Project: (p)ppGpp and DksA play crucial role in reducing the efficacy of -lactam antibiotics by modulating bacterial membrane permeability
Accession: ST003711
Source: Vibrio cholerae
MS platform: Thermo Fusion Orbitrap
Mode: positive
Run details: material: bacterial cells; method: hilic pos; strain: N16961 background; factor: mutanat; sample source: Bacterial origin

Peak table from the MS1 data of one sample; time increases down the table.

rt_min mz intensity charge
0.63 388.3423 4.6e3 -
0.66 888.4156 5.0e3 -
0.66 222.7960 4.7e3 -
0.66 139.0696 4.4e3 -
0.72 481.6243 5.0e3 -
0.72 780.8113 4.5e3 -
0.75 200.0230 6.0e3 -
0.75 661.4371 5.5e3 -
0.75 405.6945 4.7e3 -
0.78 199.2056 6.5e3 -
0.78 511.1942 5.7e3 -
0.78 550.6287 5.6e3 -
0.78 532.4396 5.1e3 -
0.78 909.3451 4.6e3 -
0.78 823.7050 4.5e3 -
0.84 139.1482 5.4e3 -
0.87 491.0592 4.1e4 -
0.87 493.0565 2.5e4 -
0.87 355.1318 2.1e4 -
0.87 475.0851 1.9e4 -
0.90 678.5073 6.8e4 1
0.90 387.1367 5.6e4 -
0.90 672.3427 5.5e4 -
0.90 387.1006 5.2e4 -
0.90 327.1004 4.5e4 -
0.90 655.3161 4.1e4 -
0.90 583.3056 3.4e4 -
0.90 560.3865 2.6e4 -
0.90 345.0726 2.4e4 -
0.90 563.2078 2.1e4 -
0.90 415.1319 1.6e4 -
0.90 461.0695 1.3e4 -
0.90 320.3160 1.3e4 -
0.90 766.3081 5.7e3 -
0.93 676.4912 6.3e4 1
0.93 704.5225 5.8e4 -
0.93 373.1211 3.8e4 -
0.93 576.3779 3.2e4 -
0.93 509.2548 3.1e4 -
0.93 539.2764 2.6e4 -
0.93 519.1792 1.9e4 -
0.93 316.1942 1.4e4 -
0.96 375.0794 3.0e4 -
0.96 477.0433 2.6e4 -
0.99 521.4566 6.5e4 -
1.02 578.3741 5.3e4 -
1.02 605.3223 4.1e4 -
1.02 114.8928 3.4e4 -
1.02 434.0326 2.4e4 -
1.08 518.3108 6.9e4 -
1.08 427.2465 5.7e4 -
1.08 353.1962 4.2e4 -
1.08 441.7885 4.0e4 -
1.08 350.3264 4.0e4 -
1.08 355.2840 4.0e4 -
1.08 357.2400 4.0e4 -
1.08 540.0285 2.2e4 -
1.08 487.2804 1.6e4 -
1.11 516.2953 6.7e4 -
1.11 277.1071 6.1e4 -
1.11 412.9729 6.1e4 -
1.11 417.4687 5.9e4 -
1.11 279.1227 5.7e4 -
1.11 127.0390 5.6e4 -
1.11 499.2686 5.2e4 -
1.11 445.6364 4.3e4 3
1.11 429.2285 3.9e4 -
1.11 133.0648 3.7e4 -
1.11 263.1277 2.1e4 -
1.11 460.3106 1.1e4 -
1.13 732.5466 6.6e4 -
1.13 781.5069 6.3e4 1
1.13 517.2794 6.1e4 -
1.13 387.3108 5.9e4 -
1.13 702.5356 3.8e4 -
1.13 551.1443 3.7e4 -
1.13 615.4550 2.7e4 -
1.13 528.2951 2.6e4 -
1.13 667.9499 2.4e4 2
1.13 593.9436 1.8e4 -
1.13 450.6153 1.6e4 -
1.13 455.7414 1.5e4 -
1.16 431.2071 5.3e4 -
1.16 526.4097 4.8e4 -
1.16 472.3628 4.4e4 -
1.16 599.3901 3.7e4 -
1.16 443.2775 3.5e4 -
1.16 521.3844 3.4e4 -
1.16 515.2641 2.9e4 -
1.16 579.4267 2.8e4 -
1.16 623.4525 2.4e4 -
1.16 351.5780 2.3e4 -
1.16 534.3073 2.2e4 -
1.16 557.4132 2.2e4 -
1.16 256.2635 1.5e4 -
1.16 565.4114 1.4e4 -
1.16 274.1649 1.4e4 -
1.19 339.2895 6.1e4 -
1.19 429.1911 5.4e4 -
1.19 297.1334 3.9e4 -
